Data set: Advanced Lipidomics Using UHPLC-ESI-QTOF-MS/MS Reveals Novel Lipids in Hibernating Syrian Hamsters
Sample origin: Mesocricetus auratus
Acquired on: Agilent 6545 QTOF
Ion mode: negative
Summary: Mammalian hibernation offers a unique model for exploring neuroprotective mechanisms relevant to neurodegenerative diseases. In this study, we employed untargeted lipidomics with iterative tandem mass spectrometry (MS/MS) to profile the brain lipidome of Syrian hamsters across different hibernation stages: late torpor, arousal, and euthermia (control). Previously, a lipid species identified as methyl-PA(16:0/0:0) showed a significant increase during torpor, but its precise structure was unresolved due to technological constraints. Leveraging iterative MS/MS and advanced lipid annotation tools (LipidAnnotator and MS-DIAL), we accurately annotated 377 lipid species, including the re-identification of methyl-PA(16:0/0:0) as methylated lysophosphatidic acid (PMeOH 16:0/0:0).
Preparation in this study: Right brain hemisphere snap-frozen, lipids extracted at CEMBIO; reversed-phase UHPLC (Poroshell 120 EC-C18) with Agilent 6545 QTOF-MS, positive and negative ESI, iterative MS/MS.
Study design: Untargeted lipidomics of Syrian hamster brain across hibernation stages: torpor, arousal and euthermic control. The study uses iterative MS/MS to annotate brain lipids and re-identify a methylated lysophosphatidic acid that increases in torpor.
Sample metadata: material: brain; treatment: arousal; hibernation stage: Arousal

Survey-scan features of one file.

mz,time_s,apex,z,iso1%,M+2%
469.019,7,6.7e2,-,-,-
169.982,22,8.8e2,-,-,-
469.007,22,6.8e2,-,-,-
469.027,29,8.2e2,-,-,-
469.006,35,8.4e2,-,-,-
102.974,35,7.1e2,-,-,-
169.980,37,8.7e2,-,-,-
169.974,38,7.2e2,-,-,-
281.248,39,2.5e3,-,-,-
347.047,41,3.7e3,-,-,-
403.008,41,2.0e3,-,-,-
606.074,41,1.1e3,-,-,-
467.000,41,8.5e2,-,-,-
121.029,42,4.8e3,-,-,-
165.019,42,2.8e3,-,-,-
181.014,42,2.6e3,-,-,-
188.983,42,2.3e3,-,-,-
423.032,42,2.0e3,-,-,-
302.099,42,1.6e3,-,-,-
209.009,42,1.3e3,-,-,-
409.038,42,1.1e3,-,-,-
290.978,42,4.2e3,-,-,-
158.973,42,3.8e3,-,-,-
500.082,42,3.0e3,-,-,-
336.089,42,1.1e3,-,-,-
377.135,42,1.1e3,-,-,-
411.052,42,1.0e3,-,-,-
367.029,42,1.0e3,-,-,-
224.023,42,1.0e3,-,-,-
560.139,42,8.7e2,-,-,-
317.099,42,8.4e2,-,-,-
241.013,43,4.6e3,-,-,-
156.030,43,4.1e3,-,-,-
333.059,43,3.4e3,-,-,-
207.015,43,3.2e3,-,-,-
268.013,43,2.8e3,-,-,-
442.072,43,2.3e3,-,-,-
497.162,43,2.2e3,-,-,-
445.053,43,2.1e3,-,-,-
315.081,43,2.0e3,-,-,-
392.063,43,1.9e3,-,-,-
144.067,43,1.9e3,-,-,-
481.059,43,1.8e3,-,-,-
446.097,43,1.7e3,-,-,-
226.036,43,1.6e3,-,-,-
471.074,43,1.5e3,-,-,-
246.989,43,1.4e3,-,-,-
321.036,43,1.4e3,-,-,-
242.067,43,1.2e3,-,-,-
1049.036,43,1.1e3,-,-,-
441.064,43,1.1e3,-,-,-
101.061,43,1.0e3,-,-,-
334.020,43,1.0e3,-,-,-
297.071,43,9.7e2,-,-,-
381.043,43,9.6e2,-,-,-
629.274,43,9.3e2,-,-,-
202.072,43,9.0e2,-,-,-
255.122,43,8.4e2,-,-,-
102.975,43,7.9e2,-,-,-
225.006,43,7.4e2,-,-,-
339.032,43,4.3e3,-,-,-
249.004,43,4.3e3,-,-,-
129.019,43,4.0e3,-,-,-
169.062,43,3.7e3,-,-,-
156.066,43,3.7e3,-,-,-
170.046,43,3.5e3,-,-,-
283.068,43,3.2e3,-,-,-
230.103,43,3.2e3,-,-,-
254.033,43,3.1e3,-,-,-
147.030,43,3.1e3,-,-,-
131.035,43,3.1e3,-,-,-
155.046,43,3.1e3,-,-,-
163.023,43,2.7e3,-,-,-
207.028,43,2.7e3,-,-,-
196.027,43,2.6e3,-,-,-
218.066,43,2.5e3,-,-,-
173.082,43,2.5e3,-,-,-
160.062,43,2.4e3,-,-,-
301.064,43,2.3e3,-,-,-
101.072,43,2.2e3,-,-,-
106.981,43,2.1e3,-,-,-
324.093,43,2.1e3,-,-,-
182.045,43,2.0e3,-,-,-
182.013,43,1.9e3,-,-,-
230.067,43,1.9e3,-,-,-
235.987,43,1.8e3,-,-,-
242.903,43,1.8e3,-,-,-
292.051,43,1.8e3,-,-,-
142.051,43,1.8e3,-,-,-
309.023,43,1.8e3,-,-,-
116.035,43,1.7e3,-,-,-
192.032,43,1.6e3,-,-,-
161.007,43,1.6e3,-,-,-
374.221,43,1.6e3,-,-,-
204.051,43,1.6e3,-,-,-
261.075,43,1.6e3,-,-,-
278.051,43,1.5e3,-,-,-
186.041,43,1.4e3,-,-,-
249.041,43,1.4e3,-,-,-
244.045,43,1.4e3,-,-,-
250.056,43,1.3e3,-,-,-
111.045,43,1.3e3,-,-,-
109.029,43,1.3e3,-,-,-
1043.971,43,1.2e3,-,-,-
238.039,43,1.2e3,-,-,-
274.104,43,1.2e3,-,-,-
142.016,43,1.2e3,-,-,-
396.054,43,1.2e3,-,-,-
287.078,43,1.1e3,-,-,-
289.032,43,1.1e3,-,-,-
126.056,43,1.1e3,-,-,-
324.035,43,1.0e3,-,-,-
155.082,43,1.0e3,-,-,-
439.049,43,1.0e3,-,-,-
133.992,43,1.0e3,-,-,-
103.002,43,1.0e3,-,-,-
158.045,43,9.6e2,-,-,-
223.026,43,9.6e2,-,-,-
159.067,43,9.4e2,-,-,-
103.040,43,9.0e2,-,-,-
232.082,43,8.6e2,-,-,-
275.090,43,8.3e2,-,-,-
202.037,43,8.2e2,-,-,-
320.060,43,7.9e2,-,-,-
289.069,43,7.9e2,-,-,-
195.050,44,3.7e3,-,-,-
154.014,44,3.5e3,-,-,-
189.040,44,2.6e3,-,-,-
172.988,44,2.5e3,-,-,-
199.072,44,2.4e3,-,-,-
100.040,44,2.3e3,-,-,-
158.939,44,2.0e3,-,-,-
138.056,44,2.0e3,-,-,-
185.056,44,1.8e3,-,-,-
189.055,44,1.5e3,-,-,-
181.992,44,1.4e3,-,-,-
149.060,44,1.3e3,-,-,-
110.025,44,1.3e3,-,-,-
193.050,44,1.3e3,-,-,-
203.068,44,1.2e3,-,-,-
195.031,44,1.2e3,-,-,-
204.004,44,1.1e3,-,-,-
966.000,44,1.1e3,-,-,-
222.045,44,1.0e3,-,-,-
171.067,44,9.3e2,-,-,-
247.060,44,9.3e2,-,-,-
237.078,44,7.6e2,-,-,-
100.077,44,6.8e2,-,-,-
162.893,44,4.6e3,-,-,-
160.896,44,4.2e3,-,-,-
181.965,44,4.0e3,-,-,-
221.045,44,3.5e3,-,-,-
168.027,44,3.1e3,-,-,-
221.082,44,2.2e3,-,-,-
145.014,44,1.9e3,-,-,-
183.963,44,1.6e3,-,-,-
143.035,44,1.1e3,-,-,-
341.107,44,1.0e3,-,-,-
232.045,45,4.8e3,1,19,-
1083.983,45,3.5e3,1,22,-
243.062,45,2.9e3,-,-,-
203.020,45,2.4e3,-,-,-
209.067,45,2.3e3,-,-,-
215.033,45,1.7e3,-,-,-
185.994,45,1.4e3,-,-,-
220.082,45,1.1e3,-,-,-
372.969,45,1.1e3,-,-,-
131.082,45,9.5e2,-,-,-
194.987,45,9.3e2,-,-,-
143.045,45,9.0e2,-,-,-
222.134,45,4.2e3,1,14,-
201.038,45,3.1e3,-,-,-
171.028,45,3.0e3,-,-,-
222.098,45,2.5e3,-,-,-
257.076,45,1.9e3,-,-,-
242.076,45,1.9e3,-,-,-
206.010,45,1.6e3,-,-,-
430.071,45,1.3e3,-,-,-
213.014,45,1.2e3,-,-,-
299.095,45,1.1e3,-,-,-
149.045,45,1.1e3,-,-,-
283.113,45,1.0e3,-,-,-
292.059,45,1.0e3,-,-,-
244.985,45,8.8e2,-,-,-
340.961,45,7.8e2,-,-,-
1062.018,45,7.7e2,-,-,-
500.149,45,7.1e2,-,-,-
333.095,45,7.0e2,-,-,-
212.065,46,4.4e3,-,-,-
1085.892,46,3.7e3,1,22,15
227.065,46,3.2e3,-,-,-
239.076,46,3.1e3,-,-,-
139.984,46,2.6e3,-,-,-
451.329,46,2.5e3,1,33,-
197.020,46,2.3e3,-,-,-
108.902,46,2.1e3,-,-,-
223.020,46,2.0e3,-,-,-
184.059,46,1.8e3,-,-,-
310.117,46,1.7e3,-,-,-
356.117,46,1.7e3,-,-,-
228.039,46,1.6e3,-,-,-
180.990,46,1.5e3,-,-,-
298.113,46,1.4e3,-,-,-
320.997,46,1.3e3,-,-,-
233.081,46,1.1e3,-,-,-
305.022,46,1.1e3,-,-,-
217.032,46,1.1e3,-,-,-
266.089,46,1.0e3,-,-,-
238.994,46,9.2e2,-,-,-
101.003,46,9.1e2,-,-,-
205.941,46,8.7e2,-,-,-
236.018,46,8.6e2,-,-,-
317.138,46,8.5e2,-,-,-
418.974,46,7.2e2,-,-,-
502.147,46,7.2e2,-,-,-
396.127,46,7.0e2,-,-,-
277.073,46,3.1e3,-,-,-
325.125,46,1.9e3,-,-,-
230.986,46,1.9e3,-,-,-
209.104,46,1.5e3,-,-,-
243.039,46,1.0e3,-,-,-
184.003,46,1.0e3,-,-,-
138.021,46,9.7e2,-,-,-
367.109,46,9.7e2,-,-,-
251.991,46,9.4e2,-,-,-
211.037,46,9.1e2,-,-,-
109.040,46,8.8e2,-,-,-
314.088,46,7.6e2,-,-,-
263.094,46,7.4e2,-,-,-
284.098,46,6.7e2,-,-,-
116.072,47,4.5e3,1,12,-
122.025,47,2.0e3,-,-,-
280.982,47,1.7e3,-,-,-
164.039,47,1.6e3,-,-,-
107.036,47,1.6e3,-,-,-
169.985,47,1.0e3,-,-,-
117.036,47,2.4e3,-,-,-
207.048,47,1.9e3,-,-,-
204.056,47,1.4e3,-,-,-
279.088,47,1.2e3,-,-,-
192.989,47,1.0e3,-,-,-
126.058,47,1.0e3,-,-,-
228.066,47,1.0e3,-,-,-
313.111,47,9.5e2,-,-,-
212.090,47,9.3e2,-,-,-
167.043,47,8.1e2,-,-,-
286.101,47,7.4e2,-,-,-
138.934,47,7.4e2,-,-,-
224.061,47,7.2e2,-,-,-
114.024,48,4.7e3,-,-,-
242.175,48,3.4e3,1,17,-
122.961,48,2.6e3,-,-,-
125.097,48,2.4e3,-,-,-
225.058,48,1.6e3,-,-,-
166.050,48,1.2e3,-,-,-
155.012,48,1.1e3,-,-,-
159.102,48,1.1e3,-,-,-
249.026,48,1.1e3,-,-,-
199.133,48,1.0e3,-,-,-
124.962,48,8.8e2,-,-,-
257.175,48,6.7e2,-,-,-
169.086,48,2.2e3,-,-,-
109.009,48,2.2e3,-,-,-
201.113,48,2.2e3,-,-,-
131.010,48,1.7e3,-,-,-
130.992,48,1.5e3,-,-,-
166.972,48,1.4e3,-,-,-
172.998,48,1.4e3,-,-,-
146.965,48,1.0e3,-,-,-
262.050,48,9.9e2,-,-,-
172.002,48,7.1e2,-,-,-
171.063,48,6.6e2,-,-,-
110.007,49,3.5e3,-,-,-
171.102,49,2.9e3,1,16,-
172.039,49,2.7e3,-,-,-
188.035,49,2.3e3,1,19,-
1006.009,49,2.3e3,1,23,-
109.008,49,2.3e3,-,-,-
233.052,49,2.1e3,-,-,-
276.066,49,1.7e3,-,-,-
161.060,49,1.7e3,-,-,-
330.979,49,1.6e3,-,-,-
246.076,49,1.2e3,-,-,-
170.964,49,1.0e3,-,-,-
218.079,49,8.2e2,-,-,-
162.019,49,8.0e2,-,-,-
252.063,49,7.9e2,-,-,-
203.078,49,7.8e2,-,-,-
161.024,49,7.5e2,-,-,-
202.051,49,6.9e2,-,-,-
151.995,49,4.1e3,-,-,-
188.972,49,3.9e3,-,-,-
208.978,49,3.5e3,-,-,-
253.082,49,2.6e3,-,-,-
187.976,49,2.6e3,-,-,-
269.032,49,1.4e3,-,-,-
253.059,49,1.4e3,-,-,-
219.066,49,1.4e3,-,-,-
191.032,49,1.3e3,-,-,-
537.344,49,1.2e3,1,41,-
183.103,49,1.0e3,-,-,-
127.113,49,7.6e2,-,-,-
121.964,49,7.5e2,-,-,-
167.017,49,7.4e2,-,-,-
142.967,49,6.9e2,-,-,-
173.118,50,2.4e3,-,-,-
192.026,50,1.9e3,-,-,-
195.042,50,1.6e3,-,-,-
206.043,50,1.5e3,-,-,-
207.982,50,1.4e3,-,-,-
177.015,50,1.4e3,-,-,-
207.065,50,1.2e3,-,-,-
207.999,50,1.2e3,-,-,-
200.129,50,1.1e3,-,-,-
365.138,50,9.9e2,-,-,-
229.086,50,8.7e2,-,-,-
235.098,50,8.2e2,-,-,-
215.128,50,7.7e2,-,-,-
253.144,50,7.6e2,-,-,-
209.155,50,7.5e2,-,-,-
221.118,50,7.5e2,-,-,-
369.228,50,7.1e2,-,-,-
380.976,50,1.5e3,-,-,-
185.118,50,1.0e3,-,-,-
225.007,50,9.9e2,-,-,-
329.233,50,8.7e2,-,-,-
158.975,50,8.0e2,-,-,-
349.108,50,7.0e2,-,-,-
271.190,50,6.6e2,-,-,-
325.144,51,2.7e3,1,31,-
163.076,51,2.3e3,-,-,-
191.071,51,2.2e3,-,-,-
405.135,51,1.2e3,-,-,-
205.086,51,1.0e3,-,-,-
333.077,51,9.6e2,-,-,-
247.097,51,9.5e2,-,-,-
209.117,51,9.4e2,-,-,-
175.075,51,9.0e2,-,-,-
295.098,51,8.6e2,-,-,-
377.233,51,8.3e2,-,-,-
351.123,51,8.2e2,-,-,-
197.118,51,7.2e2,-,-,-
339.123,51,7.1e2,-,-,-
323.092,51,7.0e2,-,-,-
315.123,51,6.8e2,-,-,-
219.102,51,3.4e3,-,-,-
385.165,51,1.4e3,1,37,-
353.232,51,1.4e3,1,31,-
323.128,51,1.3e3,-,-,-
177.092,51,1.2e3,-,-,-
259.097,51,1.2e3,-,-,-
430.973,51,1.1e3,-,-,-
401.196,51,1.0e3,-,-,-
421.164,51,1.0e3,-,-,-
405.132,51,1.0e3,-,-,-
379.154,51,8.8e2,-,-,-
217.087,51,8.5e2,-,-,-
337.108,51,8.4e2,-,-,-
375.220,51,7.2e2,-,-,-
363.123,52,1.1e3,-,-,-
229.144,52,1.0e3,-,-,-
339.159,52,7.4e2,-,-,-
214.145,52,4.1e3,1,16,-
321.113,52,3.0e3,1,36,-
273.111,52,2.8e3,-,-,-
352.064,52,2.6e3,-,-,-
223.027,52,2.5e3,1,19,-
149.061,52,2.4e3,-,-,-
168.102,52,2.4e3,-,-,-
487.305,52,1.2e3,-,-,-
198.113,52,1.2e3,-,-,-
212.069,52,8.3e2,-,-,-
309.112,52,7.8e2,-,-,-
265.146,52,6.7e2,-,-,-
187.133,53,2.0e3,-,-,-
273.112,53,2.0e3,-,-,-
337.144,53,1.3e3,-,-,-
207.102,53,1.0e3,-,-,-
285.205,53,7.9e2,-,-,-
386.954,53,8.4e2,-,-,-
236.103,53,8.1e2,-,-,-
351.217,53,6.6e2,-,-,-
257.081,54,3.1e3,-,-,-
165.978,54,1.3e3,-,-,-
239.069,54,9.0e2,-,-,-
406.960,54,7.0e2,-,-,-
550.937,54,7.0e2,-,-,-
213.055,54,4.6e3,1,21,-
373.143,54,2.3e3,1,32,-
221.130,54,1.2e3,-,-,-
211.133,54,9.8e2,-,-,-
389.174,55,1.1e3,-,-,-
195.138,55,9.6e2,-,-,-
228.161,55,8.2e2,-,-,-
213.150,55,8.2e2,-,-,-
239.128,55,1.2e3,-,-,-
197.060,55,9.7e2,-,-,-
409.107,56,2.2e3,1,32,-
168.042,56,1.1e3,-,-,-
143.107,56,7.2e2,-,-,-
